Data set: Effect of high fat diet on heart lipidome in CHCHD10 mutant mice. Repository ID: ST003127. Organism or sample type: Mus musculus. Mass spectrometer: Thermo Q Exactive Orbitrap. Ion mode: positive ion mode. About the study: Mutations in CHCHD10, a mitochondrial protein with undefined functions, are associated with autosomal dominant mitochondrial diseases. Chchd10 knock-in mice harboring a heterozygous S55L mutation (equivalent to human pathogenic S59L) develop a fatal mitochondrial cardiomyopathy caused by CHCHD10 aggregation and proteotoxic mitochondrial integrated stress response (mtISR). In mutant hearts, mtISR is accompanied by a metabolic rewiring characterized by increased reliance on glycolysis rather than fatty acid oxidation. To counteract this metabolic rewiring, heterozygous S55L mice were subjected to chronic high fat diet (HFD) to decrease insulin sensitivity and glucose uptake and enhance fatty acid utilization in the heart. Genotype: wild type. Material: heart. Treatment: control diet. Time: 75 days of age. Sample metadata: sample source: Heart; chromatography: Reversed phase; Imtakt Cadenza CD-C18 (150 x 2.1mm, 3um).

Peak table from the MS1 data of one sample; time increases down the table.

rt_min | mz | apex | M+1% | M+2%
21.49 | 856.618 | 6.0e5 | 44 | -
21.49 | 367.320 | 5.4e5 | - | -
21.49 | 725.511 | 4.2e5 | - | -
21.49 | 812.698 | 4.0e5 | - | -
21.49 | 707.594 | 3.1e5 | - | -
21.51 | 695.702 | 1.6e6 | 51 | -
21.51 | 552.571 | 1.1e6 | 37 | -
21.51 | 974.751 | 9.4e5 | 60 | 29
21.51 | 558.561 | 7.9e5 | - | -
21.51 | 630.553 | 7.8e5 | - | -
21.51 | 996.732 | 6.8e5 | 65 | -
21.51 | 1070.328 | 3.0e5 | 88 | -
21.53 | 337.273 | 3.1e6 | 25 | -
21.53 | 578.659 | 2.0e6 | 40 | -
21.53 | 632.538 | 1.9e6 | 41 | 15
21.53 | 681.686 | 1.4e6 | 56 | 13
21.53 | 684.569 | 1.3e6 | 45 | -
21.53 | 685.518 | 1.2e6 | 51 | -
21.53 | 747.733 | 1.2e6 | 43 | -
21.53 | 920.709 | 1.1e6 | 53 | 23
21.53 | 784.620 | 7.9e5 | - | -
21.53 | 733.717 | 7.4e5 | 60 | -
21.53 | 690.649 | 6.4e5 | 43 | -
21.53 | 1188.156 | 5.8e5 | 74 | -
21.53 | 731.577 | 4.4e5 | - | -
21.53 | 704.664 | 4.1e5 | - | -
21.53 | 639.619 | 3.7e5 | 60 | -
21.53 | 264.268 | 2.8e5 | - | -
21.53 | 667.668 | 2.7e5 | - | -
21.55 | 781.591 | 6.0e5 | - | -
21.55 | 652.635 | 5.8e5 | - | -
21.55 | 453.357 | 5.4e5 | - | -
21.55 | 626.608 | 3.9e5 | - | -
21.55 | 742.618 | 3.3e5 | 61 | -
21.55 | 869.722 | 3.0e5 | - | -
21.55 | 719.702 | 2.9e5 | - | -
21.57 | 752.639 | 3.7e6 | 53 | -
21.57 | 757.595 | 7.5e5 | - | -
21.57 | 879.746 | 5.6e5 | - | -
21.57 | 904.715 | 4.7e5 | - | -
21.57 | 786.681 | 4.2e5 | - | -
21.57 | 848.695 | 3.8e5 | - | -
21.57 | 776.557 | 2.9e5 | - | -
21.57 | 731.602 | 2.8e5 | - | -
21.57 | 802.571 | 2.7e5 | - | -
21.59 | 758.605 | 4.2e6 | 47 | -
21.59 | 732.588 | 2.0e6 | 45 | -
21.59 | 728.581 | 1.3e6 | 45 | -
21.59 | 707.702 | 8.5e5 | 49 | -
21.59 | 640.551 | 6.1e5 | 41 | -
21.59 | 754.569 | 4.3e5 | - | -
21.59 | 479.373 | 4.1e5 | - | -
21.59 | 719.559 | 3.8e5 | - | -
21.61 | 818.662 | 6.0e6 | 47 | 36
21.61 | 841.715 | 6.0e6 | 52 | 17
21.61 | 778.655 | 2.6e6 | 53 | -
21.61 | 693.542 | 1.5e6 | 49 | -
21.61 | 658.553 | 1.4e6 | 46 | 15
21.61 | 714.603 | 1.3e6 | 65 | -
21.61 | 721.717 | 1.1e6 | 45 | -
21.61 | 579.582 | 1.1e6 | 30 | -
21.61 | 664.632 | 9.3e5 | 42 | -
21.61 | 866.661 | 8.3e5 | 49 | -
21.61 | 863.697 | 7.3e5 | 83 | -
21.61 | 743.704 | 6.2e5 | 62 | -
21.61 | 678.649 | 4.4e5 | - | -
21.61 | 720.562 | 3.2e5 | - | -
21.61 | 895.738 | 2.9e5 | - | -
21.61 | 693.686 | 2.8e5 | - | -
21.61 | 729.688 | 2.7e5 | - | -
21.63 | 688.587 | 4.9e6 | 54 | -
21.63 | 803.700 | 4.5e6 | 49 | 12
21.63 | 874.652 | 2.8e6 | 51 | 29
21.63 | 904.758 | 2.1e6 | 65 | -
21.63 | 896.636 | 8.8e5 | - | -
21.63 | 830.708 | 8.1e5 | 49 | -
21.63 | 666.566 | 7.8e5 | - | -
21.63 | 916.676 | 6.4e5 | 68 | -
21.63 | 709.514 | 4.9e5 | 39 | -
21.63 | 584.577 | 2.9e5 | - | -
21.63 | 905.718 | 2.6e5 | - | -
21.65 | 931.778 | 1.0e6 | - | -
21.65 | 825.680 | 5.8e5 | 71 | -
21.65 | 575.503 | 5.2e5 | - | -
21.65 | 947.772 | 3.4e5 | - | -
21.65 | 775.640 | 3.3e5 | - | -
21.65 | 1052.787 | 3.1e5 | - | -
21.65 | 1031.727 | 2.7e5 | - | -
21.67 | 798.681 | 2.3e6 | 53 | 19
21.67 | 1026.774 | 9.3e5 | 61 | 26
21.67 | 840.644 | 4.9e5 | - | -
21.67 | 768.628 | 4.5e5 | 58 | -
21.67 | 938.632 | 3.2e5 | - | -
21.69 | 905.670 | 1.0e6 | 50 | -
21.69 | 914.616 | 4.5e5 | 68 | -
21.69 | 774.634 | 3.8e5 | - | -
21.69 | 924.667 | 3.5e5 | - | -
21.69 | 843.157 | 2.7e5 | 132 | -
21.69 | 842.155 | 2.6e5 | - | -
21.71 | 838.182 | 1.9e6 | - | -
